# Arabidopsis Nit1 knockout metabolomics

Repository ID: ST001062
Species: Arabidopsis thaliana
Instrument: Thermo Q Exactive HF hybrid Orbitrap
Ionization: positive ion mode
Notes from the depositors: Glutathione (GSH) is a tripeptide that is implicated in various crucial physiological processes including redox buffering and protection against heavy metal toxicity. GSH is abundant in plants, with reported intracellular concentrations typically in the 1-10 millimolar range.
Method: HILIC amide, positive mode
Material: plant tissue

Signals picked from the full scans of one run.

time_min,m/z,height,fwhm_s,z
8.49,147.5680,1.2e6,3,-
8.49,253.1205,8.7e5,3,-
8.49,263.2492,8.3e5,2,-
8.49,134.0751,9.7e5,6,-
8.49,149.2792,7.6e5,2,-
8.50,346.0097,1.7e6,3,-
8.50,638.1481,6.4e5,3,-
8.50,316.1872,6.1e5,2,-
8.51,356.1191,8.6e5,2,-
8.51,214.0996,8.0e5,5,-
8.52,361.0746,1.1e6,3,-
8.52,485.1620,1.0e6,2,-
8.52,377.0487,5.8e5,2,-
8.52,190.1187,8.8e5,4,-
8.53,344.0914,4.4e6,3,1
8.53,278.1171,1.9e6,3,-
8.53,152.0918,7.3e5,4,-
8.53,337.1106,6.0e5,4,-
8.54,147.0708,3.2e6,3,-
8.54,375.0987,3.2e6,3,-
8.54,118.0864,2.8e6,7,-
8.54,147.0696,2.6e6,3,-
8.54,171.0765,2.1e6,3,-
8.54,230.1866,1.5e6,3,-
8.54,61.0399,1.3e6,5,-
8.54,323.1312,1.0e6,3,-
8.54,207.0978,7.5e5,4,-
8.54,256.1294,6.1e5,6,-
8.54,88.0394,5.0e6,2,-
8.54,134.0561,1.3e6,3,-
8.54,130.0444,1.2e6,3,-
8.54,189.0871,8.4e5,3,-
8.55,215.0179,2.9e6,4,-
8.55,130.0566,1.1e6,2,-
8.56,244.1295,1.6e6,3,-
8.56,279.1191,1.3e6,5,-
8.56,221.1135,7.5e5,3,-
8.56,130.0454,6.2e5,3,-
8.56,172.0719,5.7e5,3,-
8.56,346.1250,5.5e5,3,-
8.56,328.1256,5.4e5,3,-
8.57,221.0259,5.5e5,4,-
8.58,219.0978,1.2e6,3,-
8.58,305.1347,3.6e6,3,1
8.58,185.0325,3.2e6,3,1
8.58,309.0586,2.2e6,2,-
8.58,222.0975,8.9e5,4,-
8.58,156.1134,8.6e5,19,-
8.58,204.0869,6.6e5,4,-
8.58,296.0663,6.5e5,2,-
8.58,151.0478,5.4e5,2,-
8.59,309.1159,5.3e5,3,-
8.60,214.1017,8.5e5,15,-
8.60,216.0949,5.8e5,31,-
8.61,265.1146,4.5e6,3,1
8.61,367.1217,5.9e5,3,-
8.61,318.0260,5.3e5,4,-
8.62,134.0580,2.7e6,4,1
8.62,74.0237,2.1e6,3,-
8.62,70.0289,1.3e6,3,-
8.62,98.0238,8.3e5,4,-
8.62,214.0327,6.4e5,2,-
8.63,475.1772,6.3e5,3,-
8.63,233.0634,5.5e5,6,-
8.64,381.0798,1.8e6,3,1
8.64,177.0249,1.2e6,3,-
8.64,255.0591,1.1e6,3,-
8.64,382.1225,1.0e6,2,-
8.64,233.1127,8.2e5,6,-
8.64,150.0762,7.6e5,5,-
8.64,322.1070,7.5e5,3,-
8.64,360.1403,6.0e5,2,-
8.64,271.0330,5.5e5,3,-
8.65,280.1143,8.1e5,3,-
8.65,361.1835,5.6e5,4,-
8.65,218.1139,1.2e6,3,-
8.65,214.0802,7.9e5,6,-
8.66,153.0918,8.0e5,3,-
8.67,133.0685,2.4e6,3,-
8.67,85.0285,1.2e6,4,-
8.67,150.2751,9.4e5,3,-
8.67,87.0633,9.3e5,3,-
8.67,149.5792,5.3e5,2,-
8.67,86.0570,5.3e5,3,-
8.67,149.0578,3.0e6,3,-
8.67,124.0395,2.3e6,3,-
8.67,131.0341,1.6e6,4,-
8.67,186.0166,1.2e6,3,-
8.67,145.8946,8.8e5,3,-
8.67,150.0731,7.3e5,3,-
8.67,131.0471,7.2e5,2,-
8.67,148.5581,6.5e5,4,-
8.67,152.0318,5.4e5,3,-
8.68,192.0245,8.1e5,3,-
8.68,304.1507,6.8e5,2,-
8.68,77.0389,6.7e5,4,-
8.68,295.1138,5.1e5,3,-
8.69,113.0710,3.2e6,1,-
8.69,172.1447,2.0e6,3,-
8.70,221.1134,7.0e5,2,-
8.70,177.1002,4.7e6,3,-
8.70,116.0707,3.6e6,4,-
8.70,70.0652,2.9e6,2,-
8.70,114.0551,2.0e6,3,-
8.70,279.1013,1.8e6,3,-
8.70,133.0972,1.7e6,3,-
8.70,160.0741,1.2e6,3,-
8.70,130.0976,1.2e6,3,-
8.70,141.0660,6.6e5,2,-
8.70,114.0744,6.5e5,3,-
8.70,290.0808,6.4e5,2,-
8.70,180.1596,5.4e5,9,-
8.71,368.7343,5.8e5,3,-
8.72,115.0867,2.6e6,3,-
8.72,224.1131,1.4e6,3,-
8.72,158.0927,9.4e5,3,-
8.72,92.0370,5.5e5,3,-
8.72,220.0671,5.5e5,3,-
8.72,148.0945,5.1e5,1,-
8.72,441.1552,2.1e6,3,-
8.72,148.0795,1.6e6,8,1
8.72,288.2033,8.5e5,3,-
8.72,177.0870,6.8e5,3,-
8.74,540.2014,9.4e5,3,1
8.74,391.1592,8.6e5,2,-
8.74,203.0528,7.2e5,3,-
8.74,413.1411,5.9e5,3,-
8.75,238.0454,3.7e6,4,1
8.75,171.1493,1.4e6,3,-
8.75,453.1476,1.3e6,3,-
8.75,431.1196,1.1e6,2,-
8.75,254.0193,9.8e5,3,-
8.75,453.1016,9.4e5,2,-
8.75,164.0919,5.5e5,3,-
8.75,230.1138,5.4e5,2,-
8.75,301.1696,9.1e5,3,-
8.75,214.0802,5.7e5,5,-
8.77,133.0609,4.7e6,3,-
8.77,74.0966,2.7e6,1,-
8.77,169.0586,1.2e6,4,-
8.77,302.0277,8.6e5,3,-
8.77,280.0852,8.6e5,3,1
8.77,185.0325,5.8e5,3,-
8.77,233.0635,5.6e5,4,-
8.78,286.0537,2.2e6,3,1
8.78,333.1772,1.1e6,3,-
8.79,88.0758,2.8e6,2,1
8.79,221.1135,1.8e6,2,1
8.79,347.0856,1.0e6,2,-
8.79,309.0587,7.3e5,2,-
8.79,293.0846,3.7e6,2,1
8.79,381.0799,3.6e6,3,1
8.79,118.0864,3.0e6,10,1
8.79,331.1116,3.0e6,2,1
8.79,74.0965,2.5e6,7,-
8.79,292.1693,1.2e6,2,-
8.79,172.0719,1.1e6,2,-
8.79,291.0690,9.3e5,2,-
8.79,343.1116,9.1e5,2,-
8.79,246.0612,9.0e5,6,1
8.79,490.1775,8.8e5,2,1
8.79,170.0926,8.3e5,2,-
8.79,170.1177,6.1e5,6,-
8.80,360.1505,2.3e6,7,1
8.80,72.0809,1.5e6,1,-
8.80,286.1136,5.3e5,2,-
8.82,214.0994,5.6e5,3,-
8.82,189.1732,9.2e5,3,-
8.83,261.2513,5.0e6,3,1
8.83,97.0762,2.2e6,4,-
8.83,118.0652,2.2e6,21,-
8.83,130.7179,1.1e6,3,-
8.83,131.5424,1.1e6,3,-
8.83,130.3262,9.2e5,2,-
8.83,248.2083,8.8e5,4,-
8.83,115.0997,8.8e5,3,-
8.83,73.0637,6.8e5,3,-
8.84,60.0559,3.1e6,3,-
8.84,524.5217,1.8e6,3,-
8.84,153.1113,1.7e6,4,-
8.85,577.4687,7.6e5,2,-
8.85,482.1081,5.4e5,2,-
8.85,66.0684,9.5e5,2,-
8.86,77.0389,5.5e5,3,-
8.87,158.0272,4.2e6,9,-
8.87,214.1019,6.5e5,10,-
8.87,187.1443,2.5e6,3,1
8.87,118.0864,2.4e6,5,-
8.88,147.0766,4.3e6,2,-
8.89,290.1351,6.0e5,3,-
8.90,74.0965,2.1e6,2,-
8.90,116.0708,6.9e5,18,-
8.90,130.0502,4.3e6,2,-
8.90,172.0719,1.3e6,3,-
8.90,84.0445,9.4e5,5,-
8.91,118.0653,1.9e6,2,-
8.91,365.1058,1.7e6,5,1
8.91,213.1713,7.3e5,3,-
8.92,367.1216,1.7e6,3,1
8.92,233.1862,6.4e5,14,1
